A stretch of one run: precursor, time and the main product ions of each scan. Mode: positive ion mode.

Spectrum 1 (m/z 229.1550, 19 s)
98.062 -- 6 | 114.070 -- 18 | 114.097 -- 5 | 127.036 -- 6 | 142.086 -- 100 | 143.088 -- 8 | 229.153 -- 54

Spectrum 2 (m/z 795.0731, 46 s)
174.052 -- 15 | 175.061 -- 5 | 484.059 -- 6 | 644.012 -- 100 | 645.019 -- 20

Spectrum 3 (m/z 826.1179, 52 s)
188.070 -- 39 | 189.076 -- 5 | 205.098 -- 8 | 622.028 -- 100 | 623.031 -- 15

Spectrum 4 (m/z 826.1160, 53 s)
188.070 -- 42 | 189.074 -- 6 | 205.098 -- 11 | 622.029 -- 100 | 623.034 -- 12

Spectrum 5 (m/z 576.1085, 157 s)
125.964 -- 6 | 156.959 -- 6 | 202.045 -- 6 | 221.003 -- 13 | 222.000 -- 7 | 226.006 -- 5 | 239.014 -- 100 | 240.012 -- 15 | 241.007 -- 15 | 320.079 -- 6 | 365.016 -- 9 | 366.003 -- 5 | 396.038 -- 9

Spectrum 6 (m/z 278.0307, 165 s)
95.062 -- 9 | 108.046 -- 14 | 112.038 -- 13 | 114.997 -- 9 | 124.088 -- 12 | 125.004 -- 70 | 126.013 -- 100 | 127.010 -- 13 | 129.075 -- 10 | 138.023 -- 17 | 140.999 -- 13 | 156.013 -- 44 | 160.017 -- 46 | 161.016 -- 8 | 165.014 -- 19 | 182.027 -- 18 | 183.034 -- 35 | 204.048 -- 11 | 209.010 -- 10 | 210.021 -- 18 | 211.022 -- 18 | 224.990 -- 15

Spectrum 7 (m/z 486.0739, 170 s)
113.031 -- 35 | 124.024 -- 17 | 125.003 -- 48 | 125.964 -- 26 | 126.012 -- 22 | 139.028 -- 20 | 140.999 -- 15 | 152.017 -- 21 | 156.023 -- 19 | 167.028 -- 37 | 170.028 -- 13 | 193.019 -- 11 | 201.046 -- 16 | 213.032 -- 59 | 214.035 -- 14 | 221.000 -- 16 | 239.013 -- 100 | 260.056 -- 11 | 285.051 -- 13 | 293.041 -- 12 | 298.035 -- 16 | 352.050 -- 13

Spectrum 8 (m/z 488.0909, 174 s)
125.965 -- 35 | 221.002 -- 11 | 239.012 -- 100 | 240.015 -- 14 | 241.008 -- 5 | 252.985 -- 4 | 365.022 -- 6

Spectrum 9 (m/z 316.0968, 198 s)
98.073 -- 6 | 98.985 -- 8 | 111.044 -- 27 | 112.090 -- 6 | 125.996 -- 6 | 131.063 -- 49 | 139.040 -- 100 | 140.028 -- 5 | 233.070 -- 12 | 251.994 -- 9

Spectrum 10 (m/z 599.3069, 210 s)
147.110 -- 5 | 225.110 -- 8 | 599.309 -- 100

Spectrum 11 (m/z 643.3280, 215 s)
196.030 -- 5 | 433.498 -- 6 | 601.956 -- 6 | 602.035 -- 11 | 625.347 -- 6 | 643.333 -- 100

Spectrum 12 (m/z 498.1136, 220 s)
125.005 -- 15 | 125.964 -- 20 | 126.010 -- 5 | 156.026 -- 10 | 156.047 -- 6 | 165.097 -- 5 | 201.042 -- 6 | 221.001 -- 8 | 239.014 -- 100 | 240.015 -- 16 | 241.010 -- 5 | 252.981 -- 5 | 253.031 -- 7 | 264.055 -- 4 | 297.090 -- 13 | 298.095 -- 5 | 323.072 -- 4 | 374.048 -- 5 | 396.045 -- 6

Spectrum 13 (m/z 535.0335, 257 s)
137.069 -- 5 | 188.074 -- 22 | 190.069 -- 7 | 259.967 -- 5 | 278.987 -- 8 | 282.973 -- 6 | 293.963 -- 10 | 300.976 -- 5 | 301.987 -- 8 | 302.949 -- 5 | 302.990 -- 100 | 303.983 -- 9 | 321.001 -- 7 | 323.109 -- 5 | 347.971 -- 11 | 348.979 -- 32 | 349.979 -- 9 | 350.957 -- 6 | 350.989 -- 8

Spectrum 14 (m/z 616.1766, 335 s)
103.060 -- 5 | 167.091 -- 4 | 313.164 -- 5 | 331.038 -- 4 | 429.961 -- 5 | 555.173 -- 5 | 557.165 -- 67 | 558.025 -- 5 | 558.167 -- 24 | 614.186 -- 9 | 616.175 -- 100

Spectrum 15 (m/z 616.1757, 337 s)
159.081 -- 3 | 313.916 -- 3 | 339.212 -- 3 | 384.916 -- 4 | 389.989 -- 3 | 498.150 -- 8 | 555.156 -- 4 | 556.176 -- 3 | 557.056 -- 5 | 557.163 -- 62 | 558.170 -- 19 | 559.159 -- 8 | 614.167 -- 4 | 616.177 -- 100

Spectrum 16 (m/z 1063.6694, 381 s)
104.107 -- 28 | 184.073 -- 53 | 483.248 -- 9 | 502.328 -- 5 | 520.339 -- 100 | 521.342 -- 27 | 522.345 -- 5 | 526.329 -- 5 | 542.321 -- 22 | 543.324 -- 8 | 544.339 -- 91 | 545.342 -- 26 | 546.345 -- 5 | 1063.669 -- 16

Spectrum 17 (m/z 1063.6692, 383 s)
104.106 -- 76 | 120.077 -- 5 | 184.073 -- 74 | 185.075 -- 10 | 258.111 -- 7 | 483.249 -- 44 | 484.247 -- 12 | 485.254 -- 5 | 502.329 -- 13 | 520.224 -- 5 | 520.339 -- 100 | 521.342 -- 23 | 522.341 -- 6 | 542.322 -- 67 | 543.327 -- 24 | 544.250 -- 4 | 544.339 -- 66 | 545.340 -- 25 | 546.340 -- 4 | 566.321 -- 8 | 1063.674 -- 13

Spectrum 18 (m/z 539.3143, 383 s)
104.108 -- 53 | 105.110 -- 7 | 146.982 -- 24 | 163.011 -- 6 | 184.071 -- 19 | 258.108 -- 6 | 276.120 -- 8 | 337.272 -- 22 | 439.229 -- 4 | 473.196 -- 11 | 483.246 -- 100 | 484.258 -- 7 | 502.336 -- 12

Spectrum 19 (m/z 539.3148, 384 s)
104.106 -- 36 | 132.064 -- 6 | 137.137 -- 8 | 146.984 -- 27 | 184.073 -- 24 | 240.098 -- 8 | 246.110 -- 5 | 276.113 -- 7 | 337.204 -- 5 | 337.277 -- 13 | 483.186 -- 6 | 483.247 -- 100 | 484.255 -- 7

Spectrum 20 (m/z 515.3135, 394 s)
104.107 -- 53 | 146.982 -- 15 | 184.073 -- 10 | 216.979 -- 11 | 313.273 -- 32 | 334.960 -- 4 | 449.196 -- 6 | 459.247 -- 100 | 460.253 -- 4 | 478.262 -- 4 | 478.330 -- 14 | 479.332 -- 5

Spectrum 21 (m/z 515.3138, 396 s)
104.107 -- 55 | 146.982 -- 19 | 184.073 -- 16 | 198.968 -- 4 | 216.979 -- 10 | 240.099 -- 5 | 313.274 -- 38 | 415.219 -- 4 | 449.198 -- 4 | 459.246 -- 100 | 460.250 -- 5 | 478.331 -- 14 | 479.326 -- 4

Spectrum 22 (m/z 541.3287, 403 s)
104.107 -- 54 | 146.982 -- 17 | 184.073 -- 14 | 216.979 -- 6 | 240.099 -- 6 | 339.223 -- 5 | 339.288 -- 24 | 340.292 -- 4 | 475.215 -- 9 | 485.263 -- 100 | 486.268 -- 9 | 504.277 -- 4 | 504.344 -- 16 | 505.347 -- 6

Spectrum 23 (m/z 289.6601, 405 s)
86.094 -- 15 | 102.092 -- 11 | 104.107 -- 20 | 125.000 -- 9 | 184.074 -- 46 | 188.927 -- 15 | 196.930 -- 24 | 198.964 -- 10 | 199.022 -- 9 | 206.929 -- 9 | 214.941 -- 69 | 226.945 -- 12 | 231.935 -- 15 | 232.948 -- 14 | 237.957 -- 9 | 237.992 -- 13 | 252.955 -- 30 | 256.003 -- 100 | 270.965 -- 13 | 272.995 -- 13 | 273.018 -- 10 | 274.013 -- 27

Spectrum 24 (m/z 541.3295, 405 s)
104.107 -- 46 | 146.981 -- 18 | 184.074 -- 16 | 216.980 -- 9 | 240.099 -- 5 | 339.214 -- 5 | 339.289 -- 26 | 475.212 -- 8 | 485.263 -- 100 | 486.263 -- 5 | 504.345 -- 12

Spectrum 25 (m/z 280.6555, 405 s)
98.982 -- 7 | 104.107 -- 43 | 112.993 -- 23 | 118.921 -- 7 | 124.999 -- 25 | 136.933 -- 13 | 149.013 -- 18 | 154.942 -- 15 | 162.948 -- 7 | 167.024 -- 11 | 172.950 -- 25 | 180.960 -- 10 | 181.026 -- 6 | 184.074 -- 100 | 185.075 -- 10 | 190.963 -- 36 | 198.969 -- 22 | 216.978 -- 50 | 228.980 -- 24 | 240.034 -- 5 | 244.029 -- 8 | 246.986 -- 6

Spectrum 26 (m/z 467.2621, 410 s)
184.069 -- 5 | 225.046 -- 3 | 292.297 -- 11 | 293.300 -- 4 | 311.322 -- 3 | 329.967 -- 3 | 336.903 -- 3 | 371.156 -- 3 | 411.200 -- 8 | 429.311 -- 6 | 465.236 -- 5 | 465.276 -- 5 | 467.263 -- 100

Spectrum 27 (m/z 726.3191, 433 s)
125.964 -- 4 | 184.071 -- 7 | 195.025 -- 6 | 201.045 -- 7 | 221.002 -- 4 | 239.012 -- 100 | 240.011 -- 7 | 252.985 -- 6 | 313.275 -- 41 | 314.275 -- 10 | 365.023 -- 18 | 396.046 -- 24

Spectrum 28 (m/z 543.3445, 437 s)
104.106 -- 40 | 105.112 -- 5 | 146.983 -- 24 | 184.074 -- 26 | 216.976 -- 6 | 299.024 -- 4 | 299.064 -- 29 | 300.062 -- 10 | 341.304 -- 32 | 342.308 -- 4 | 487.277 -- 100 | 488.287 -- 6 | 506.356 -- 7

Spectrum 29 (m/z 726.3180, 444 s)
126.012 -- 18 | 144.026 -- 7 | 152.017 -- 18 | 184.075 -- 9 | 195.022 -- 10 | 201.044 -- 100 | 202.045 -- 6 | 203.043 -- 7 | 239.012 -- 24 | 313.273 -- 24 | 314.276 -- 7 | 365.031 -- 6 | 396.043 -- 5

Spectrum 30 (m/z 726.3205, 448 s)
221.001 -- 6 | 239.013 -- 100 | 240.017 -- 8 | 313.273 -- 10 | 365.025 -- 14 | 396.043 -- 20 | 397.044 -- 4

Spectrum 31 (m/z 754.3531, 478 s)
125.005 -- 4 | 126.013 -- 15 | 144.026 -- 9 | 152.017 -- 25 | 184.073 -- 24 | 195.020 -- 13 | 196.026 -- 4 | 201.044 -- 100 | 202.045 -- 5 | 221.006 -- 4 | 239.012 -- 22 | 240.013 -- 5 | 341.305 -- 22 | 342.305 -- 4 | 365.015 -- 5 | 396.038 -- 10

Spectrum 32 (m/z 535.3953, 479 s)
124.999 -- 5 | 133.086 -- 4 | 174.138 -- 4 | 184.075 -- 15 | 219.134 -- 11 | 220.141 -- 5 | 251.054 -- 4 | 282.269 -- 4 | 339.252 -- 100 | 340.250 -- 20 | 355.065 -- 5 | 363.163 -- 6 | 535.396 -- 11

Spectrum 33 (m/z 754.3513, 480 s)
125.966 -- 6 | 126.011 -- 4 | 184.075 -- 10 | 201.043 -- 10 | 221.002 -- 8 | 239.012 -- 100 | 240.015 -- 10 | 241.005 -- 5 | 341.302 -- 9 | 365.025 -- 12 | 396.042 -- 28 | 397.049 -- 8 | 754.352 -- 4

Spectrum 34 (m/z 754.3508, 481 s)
184.072 -- 7 | 201.042 -- 4 | 221.002 -- 8 | 239.013 -- 100 | 240.015 -- 11 | 341.306 -- 9 | 365.025 -- 14 | 396.042 -- 26 | 397.048 -- 5

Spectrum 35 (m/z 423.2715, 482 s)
109.100 -- 6 | 184.075 -- 12 | 193.119 -- 5 | 213.042 -- 5 | 224.926 -- 5 | 279.077 -- 5 | 367.216 -- 5 | 421.258 -- 7 | 423.271 -- 100

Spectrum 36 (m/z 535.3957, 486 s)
104.104 -- 7 | 115.969 -- 6 | 167.064 -- 7 | 184.072 -- 23 | 185.068 -- 6 | 195.029 -- 6 | 282.279 -- 10 | 287.148 -- 5 | 339.250 -- 100 | 340.193 -- 7 | 340.251 -- 21 | 341.251 -- 8 | 397.239 -- 5

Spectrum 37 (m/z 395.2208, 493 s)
116.970 -- 14 | 118.973 -- 10 | 131.000 -- 12 | 145.015 -- 17 | 148.965 -- 9 | 149.013 -- 10 | 150.955 -- 9 | 161.011 -- 14 | 169.017 -- 10 | 173.011 -- 20 | 174.991 -- 100 | 176.992 -- 18 | 181.052 -- 15 | 184.072 -- 14 | 184.990 -- 11 | 185.009 -- 13 | 187.026 -- 10 | 189.007 -- 51 | 190.999 -- 20 | 199.025 -- 20 | 215.037 -- 10 | 217.036 -- 9

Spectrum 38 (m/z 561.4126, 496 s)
130.863 -- 5 | 184.076 -- 26 | 228.973 -- 5 | 264.270 -- 7 | 265.278 -- 8 | 339.250 -- 5 | 559.138 -- 34 | 559.389 -- 6 | 559.516 -- 8 | 561.409 -- 100

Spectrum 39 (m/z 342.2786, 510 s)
125.001 -- 13 | 184.074 -- 100 | 185.075 -- 5 | 262.252 -- 54 | 263.259 -- 14

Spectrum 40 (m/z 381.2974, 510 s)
86.098 -- 7 | 104.108 -- 7 | 116.983 -- 6 | 120.087 -- 5 | 125.001 -- 14 | 153.022 -- 7 | 173.013 -- 7 | 184.073 -- 100 | 192.180 -- 9 | 200.944 -- 6 | 218.204 -- 5 | 224.037 -- 6 | 225.066 -- 5 | 232.198 -- 9 | 234.948 -- 6 | 237.059 -- 5 | 238.073 -- 6 | 241.006 -- 8 | 246.214 -- 6 | 260.014 -- 6 | 260.238 -- 11 | 274.030 -- 7

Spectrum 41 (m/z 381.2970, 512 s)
104.111 -- 10 | 125.002 -- 9 | 138.089 -- 6 | 158.012 -- 5 | 162.014 -- 6 | 167.003 -- 11 | 174.020 -- 6 | 175.025 -- 6 | 184.031 -- 5 | 184.073 -- 100 | 208.944 -- 6 | 210.947 -- 6 | 222.964 -- 9 | 224.028 -- 7 | 233.920 -- 5 | 246.222 -- 10 | 256.000 -- 6 | 260.010 -- 6 | 260.237 -- 12 | 261.245 -- 8 | 273.001 -- 6 | 274.000 -- 6

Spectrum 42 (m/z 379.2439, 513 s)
124.998 -- 10 | 142.996 -- 7 | 161.011 -- 8 | 184.074 -- 100 | 185.079 -- 7 | 189.017 -- 7 | 192.016 -- 6 | 211.032 -- 8 | 213.941 -- 6 | 214.959 -- 6 | 218.188 -- 6 | 222.970 -- 7 | 224.053 -- 6 | 246.230 -- 7 | 256.005 -- 9 | 258.008 -- 12 | 259.994 -- 7 | 260.240 -- 13 | 262.258 -- 10 | 266.072 -- 7 | 274.004 -- 12 | 290.134 -- 6

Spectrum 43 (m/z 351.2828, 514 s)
98.984 -- 5 | 124.998 -- 13 | 184.074 -- 100 | 185.075 -- 8 | 262.251 -- 48 | 263.260 -- 6

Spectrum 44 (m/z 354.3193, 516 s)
86.099 -- 5 | 111.061 -- 5 | 125.000 -- 7 | 148.084 -- 5 | 184.073 -- 100 | 185.076 -- 18 | 262.186 -- 5 | 262.253 -- 29 | 263.257 -- 18 | 264.264 -- 7

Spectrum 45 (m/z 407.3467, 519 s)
125.002 -- 7 | 184.074 -- 100 | 185.078 -- 6 | 262.254 -- 12 | 264.267 -- 33 | 265.266 -- 8

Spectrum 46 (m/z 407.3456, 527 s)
124.999 -- 11 | 184.073 -- 100 | 185.079 -- 6 | 262.252 -- 20 | 264.268 -- 39 | 265.275 -- 7

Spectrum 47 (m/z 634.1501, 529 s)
184.072 -- 16 | 217.154 -- 5 | 223.063 -- 14 | 225.047 -- 10 | 227.032 -- 5 | 242.112 -- 5 | 266.070 -- 5 | 269.004 -- 4 | 287.015 -- 7 | 288.014 -- 9 | 300.065 -- 11 | 301.058 -- 11 | 356.068 -- 8 | 357.063 -- 13 | 358.078 -- 10 | 359.058 -- 6 | 360.042 -- 6 | 363.032 -- 4 | 374.085 -- 6 | 375.090 -- 5 | 613.461 -- 5 | 634.151 -- 100

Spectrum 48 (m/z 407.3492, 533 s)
125.001 -- 14 | 184.073 -- 100 | 189.004 -- 6 | 262.254 -- 14 | 263.258 -- 6 | 264.269 -- 42 | 265.272 -- 8

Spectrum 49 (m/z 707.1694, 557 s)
167.056 -- 7 | 184.074 -- 16 | 185.079 -- 5 | 223.066 -- 11 | 225.047 -- 4 | 226.039 -- 5 | 285.007 -- 8 | 286.010 -- 4 | 287.008 -- 7 | 299.062 -- 13 | 300.061 -- 10 | 301.058 -- 6 | 355.072 -- 9 | 356.069 -- 14 | 357.068 -- 19 | 358.070 -- 6 | 359.028 -- 7 | 360.027 -- 7 | 361.023 -- 11 | 362.026 -- 5 | 373.098 -- 4 | 707.170 -- 100

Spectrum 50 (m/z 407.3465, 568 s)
184.074 -- 100 | 185.077 -- 8 | 262.253 -- 17 | 264.270 -- 35

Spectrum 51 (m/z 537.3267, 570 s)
147.117 -- 7 | 253.043 -- 64 | 254.043 -- 6 | 264.265 -- 5 | 282.276 -- 15 | 283.281 -- 7 | 309.103 -- 100 | 310.109 -- 15 | 311.111 -- 4 | 365.167 -- 82 | 366.169 -- 14 | 383.179 -- 5 | 421.229 -- 10 | 499.275 -- 8

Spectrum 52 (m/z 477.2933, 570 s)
147.117 -- 16 | 177.014 -- 4 | 253.043 -- 100 | 254.036 -- 9 | 271.062 -- 4 | 309.103 -- 39 | 365.166 -- 30 | 366.173 -- 6

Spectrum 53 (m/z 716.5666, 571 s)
184.074 -- 100 | 219.181 -- 5 | 252.271 -- 33 | 253.270 -- 6 | 264.269 -- 84 | 265.273 -- 24 | 266.278 -- 4 | 272.265 -- 6 | 282.283 -- 16 | 283.275 -- 4 | 506.491 -- 5 | 507.495 -- 7 | 518.490 -- 17 | 519.484 -- 12 | 520.509 -- 5 | 536.494 -- 10

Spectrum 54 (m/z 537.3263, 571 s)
147.121 -- 7 | 253.041 -- 82 | 254.045 -- 19 | 271.054 -- 9 | 282.281 -- 63 | 283.283 -- 10 | 284.295 -- 5 | 285.020 -- 5 | 299.307 -- 9 | 307.105 -- 5 | 309.107 -- 100 | 310.113 -- 21 | 311.300 -- 5 | 327.119 -- 6 | 328.127 -- 4 | 363.167 -- 7 | 365.166 -- 74 | 366.170 -- 17 | 406.190 -- 5 | 421.221 -- 12 | 499.207 -- 5 | 499.266 -- 12

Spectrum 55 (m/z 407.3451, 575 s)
124.998 -- 10 | 184.073 -- 100 | 185.075 -- 9 | 262.252 -- 14 | 264.269 -- 30

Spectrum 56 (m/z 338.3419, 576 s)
83.086 -- 38 | 95.086 -- 63 | 97.067 -- 81 | 97.101 -- 48 | 109.103 -- 39 | 111.059 -- 32 | 111.081 -- 74 | 113.055 -- 34 | 114.090 -- 53 | 123.123 -- 39 | 139.112 -- 43 | 140.116 -- 38 | 149.133 -- 40 | 153.125 -- 32 | 184.072 -- 67 | 212.191 -- 34 | 296.339 -- 40 | 338.339 -- 100

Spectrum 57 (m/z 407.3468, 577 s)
125.000 -- 4 | 184.074 -- 100 | 185.078 -- 5 | 262.256 -- 16 | 264.269 -- 31 | 265.271 -- 4

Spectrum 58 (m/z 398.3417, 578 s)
125.002 -- 6 | 134.104 -- 6 | 135.098 -- 6 | 184.072 -- 27 | 240.066 -- 5 | 262.251 -- 8 | 264.265 -- 12 | 340.294 -- 9 | 340.358 -- 100 | 341.362 -- 15 | 395.348 -- 9 | 396.352 -- 25

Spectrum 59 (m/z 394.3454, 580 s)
134.097 -- 19 | 149.026 -- 15 | 184.071 -- 13 | 236.237 -- 3 | 260.017 -- 3 | 264.267 -- 5 | 323.258 -- 4 | 394.346 -- 100

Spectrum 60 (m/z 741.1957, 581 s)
149.046 -- 14 | 167.056 -- 42 | 168.056 -- 8 | 225.042 -- 22 | 239.096 -- 39 | 240.096 -- 9 | 281.055 -- 14 | 285.012 -- 7 | 299.062 -- 100 | 300.063 -- 23 | 301.058 -- 11 | 313.272 -- 11 | 344.980 -- 14 | 355.071 -- 16 | 359.028 -- 48 | 360.029 -- 15 | 361.028 -- 10 | 415.037 -- 15 | 416.037 -- 7 | 429.085 -- 7 | 599.502 -- 10 | 600.506 -- 7

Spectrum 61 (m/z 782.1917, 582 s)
184.073 -- 47 | 224.067 -- 4 | 225.061 -- 7 | 264.267 -- 4 | 286.006 -- 4 | 299.065 -- 7 | 300.071 -- 4 | 301.051 -- 6 | 302.061 -- 4 | 355.066 -- 8 | 356.069 -- 11 | 357.065 -- 23 | 358.066 -- 6 | 359.029 -- 6 | 359.072 -- 5 | 360.031 -- 4 | 361.020 -- 12 | 362.025 -- 7 | 363.031 -- 6 | 375.074 -- 5 | 431.086 -- 5 | 782.189 -- 100

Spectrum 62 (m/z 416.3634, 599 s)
122.072 -- 5 | 149.099 -- 5 | 150.068 -- 15 | 151.077 -- 100 | 152.082 -- 21 | 163.112 -- 6 | 177.089 -- 6 | 191.107 -- 33 | 192.110 -- 6 | 205.125 -- 6 | 416.368 -- 23

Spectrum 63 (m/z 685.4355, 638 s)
683.328 -- 5 | 685.435 -- 100

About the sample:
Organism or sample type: Homo sapiens
Instrument: maXis
This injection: material: plasma
Project: S aureus infection biomarkers
